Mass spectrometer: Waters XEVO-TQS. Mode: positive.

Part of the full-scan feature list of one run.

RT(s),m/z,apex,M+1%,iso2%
9,130.223,2.9e6,-,-
11,131.312,1.5e7,-,-
11,131.248,1.5e7,-,-
11,95.129,2.9e6,-,-
11,181.838,2.2e6,-,-
11,159.297,1.7e6,-,-
13,130.095,2.6e6,-,-
13,182.030,2.4e6,-,-
13,198.999,1.9e6,-,-
13,85.010,1.9e6,-,-
15,128.366,5.5e6,-,-
15,110.755,2.9e6,-,-
15,157.824,2.5e6,-,-
15,140.918,1.8e6,-,-
17,129.199,6.6e6,-,-
17,128.750,5.7e6,-,-
17,128.622,5.3e6,-,-
17,84.946,1.8e6,-,-
19,149.883,2.5e6,-,-
19,235.051,2.5e6,-,-
19,349.025,2.2e6,-,-
19,160.449,2.1e6,-,-
21,179.084,2.1e6,-,-
23,87.316,3.0e6,-,-
23,87.124,2.2e6,-,-
23,163.139,2.2e6,-,-
23,120.105,2.2e6,-,-
23,158.208,2.0e6,-,-
23,158.977,1.7e6,-,-
23,334.747,1.5e6,-,-
25,181.646,2.6e6,-,-
25,84.882,2.2e6,-,-
25,280.450,2.1e6,-,-
25,142.519,2.0e6,-,-
25,386.930,2.0e6,-,-
25,198.935,1.9e6,-,-
28,113.125,4.5e6,-,-
28,113.253,3.1e6,-,-
28,94.617,3.1e6,-,-
28,162.947,2.4e6,-,-
28,130.287,2.3e6,-,-
28,129.839,2.1e6,-,-
28,159.169,2.1e6,-,-
28,386.994,1.8e6,-,-
28,117.287,1.3e6,-,-
30,101.597,3.7e6,-,-
30,160.385,2.0e6,-,-
30,133.233,1.9e6,-,-
30,157.952,1.9e6,-,-
30,219.298,1.8e6,-,-
30,97.114,1.6e6,-,-
32,176.523,1.7e6,-,-
34,112.997,2.8e6,-,-
34,112.676,2.2e6,-,-
34,84.754,1.9e6,-,-
34,178.828,1.9e6,-,-
34,387.058,1.9e6,-,-
34,83.666,1.8e6,-,-
34,235.947,1.7e6,-,-
36,139.253,1.8e6,-,-
36,95.321,1.4e6,-,-
38,162.819,2.5e6,-,-
38,372.844,2.4e6,-,-
38,349.089,2.4e6,-,-
38,117.607,1.8e6,-,-
38,141.302,1.8e6,-,-
38,386.866,1.7e6,-,-
38,174.858,1.5e6,-,-
38,116.647,1.5e6,-,-
38,69.832,1.2e6,-,-
40,94.745,3.0e6,-,-
40,235.243,2.4e6,-,-
40,146.425,2.2e6,-,-
40,157.696,2.1e6,-,-
40,84.690,1.6e6,-,-
40,162.178,1.2e6,-,-
42,371.435,2.5e6,-,-
42,111.267,2.4e6,-,-
42,95.001,2.3e6,-,-
42,129.647,2.0e6,-,-
42,84.626,1.3e6,-,-
44,101.533,2.3e6,-,-
44,142.583,2.2e6,-,-
44,100.957,2.1e6,-,-
44,85.139,2.0e6,-,-
44,148.730,1.9e6,-,-
44,68.487,1.9e6,-,-
44,69.384,1.8e6,-,-
44,335.195,1.7e6,-,-
46,144.376,2.4e6,-,-
46,101.085,1.8e6,-,-
46,102.430,1.6e6,-,-
46,94.681,1.6e6,-,-
48,116.006,2.4e6,-,-
48,182.222,1.9e6,-,-
48,85.075,1.8e6,-,-
48,370.859,1.3e6,-,-
50,161.666,2.8e6,-,-
50,129.903,1.9e6,-,-
50,162.691,1.9e6,-,-
50,234.859,1.8e6,-,-
50,119.849,1.8e6,-,-
50,141.046,1.7e6,-,-
50,157.183,1.4e6,-,-
52,373.036,2.3e6,-,-
52,194.773,2.1e6,-,-
52,234.795,1.8e6,-,-
52,75.276,1.5e6,-,-
52,371.307,1.4e6,-,-
54,110.947,3.4e6,-,-
54,161.474,3.1e6,-,-
54,117.671,2.9e6,-,-
54,194.133,2.7e6,-,-
54,128.494,2.0e6,-,-
54,388.851,1.9e6,-,-
54,138.869,1.6e6,-,-
54,139.189,1.6e6,-,-
54,111.011,1.5e6,-,-
54,97.947,1.4e6,-,-
56,179.276,2.4e6,-,-
56,348.961,2.3e6,-,-
56,133.169,2.3e6,-,-
56,349.282,1.9e6,-,-
56,132.208,1.7e6,-,-
58,130.095,2.6e6,-,-
58,130.159,2.6e6,-,-
58,179.212,2.5e6,-,-
58,111.203,2.4e6,-,-
58,111.075,1.8e6,-,-
58,386.738,1.7e6,-,-
58,141.174,1.4e6,-,-
58,98.011,1.3e6,-,-
60,163.075,2.7e6,-,-
60,148.923,2.4e6,-,-
60,129.711,2.3e6,-,-
60,161.538,2.1e6,-,-
60,175.114,1.7e6,-,-
60,348.897,1.5e6,-,-
62,84.050,3.5e6,-,-
62,83.858,2.7e6,-,-
62,83.730,2.7e6,-,-
62,143.031,2.1e6,-,-
62,125.997,2.0e6,-,-
62,238.765,2.0e6,-,-
62,149.307,1.9e6,-,-
62,181.710,1.8e6,-,-
64,150.331,3.2e6,-,-
64,148.602,2.9e6,-,-
64,113.253,2.3e6,-,-
64,117.607,2.1e6,-,-
64,158.912,1.9e6,-,-
64,235.371,1.7e6,-,-
66,131.184,7.8e6,-,-
66,128.686,3.1e6,-,-
66,130.543,2.7e6,-,-
66,113.701,2.5e6,-,-
68,132.657,2.6e6,-,-
68,143.223,2.5e6,-,-
68,372.780,2.4e6,-,-
68,142.903,2.3e6,-,-
68,129.775,2.1e6,-,-
68,269.180,2.0e6,-,-
68,100.765,1.8e6,-,-
68,140.726,1.6e6,-,-
70,157.824,3.3e6,-,-
70,148.666,3.0e6,-,-
70,143.287,2.8e6,-,-
70,220.835,2.7e6,-,-
70,100.893,2.6e6,-,-
70,94.681,2.5e6,-,-
70,175.050,2.5e6,-,-
70,101.085,2.4e6,-,-
70,94.809,2.4e6,-,-
70,171.464,2.1e6,-,-
70,101.533,2.0e6,-,-
70,115.878,1.9e6,-,-
70,150.908,1.6e6,-,-
72,83.666,3.6e6,-,-
72,101.021,3.6e6,-,-
72,113.061,2.6e6,-,-
72,101.213,2.6e6,-,-
72,132.593,2.4e6,-,-
72,220.707,2.2e6,-,-
72,84.306,2.1e6,-,-
72,84.370,2.1e6,-,-
72,223.140,1.8e6,-,-
72,219.234,1.7e6,-,-
72,127.277,1.4e6,-,-
74,223.909,5.5e6,-,-
74,220.963,4.1e6,-,-
74,133.041,4.0e6,-,-
74,86.868,3.7e6,-,-
74,132.977,3.7e6,-,-
74,86.804,2.9e6,-,-
74,87.508,2.8e6,-,-
74,85.075,2.8e6,-,-
74,115.814,2.8e6,-,-
74,221.219,2.4e6,-,-
74,236.011,2.1e6,-,-
74,181.197,1.8e6,-,-
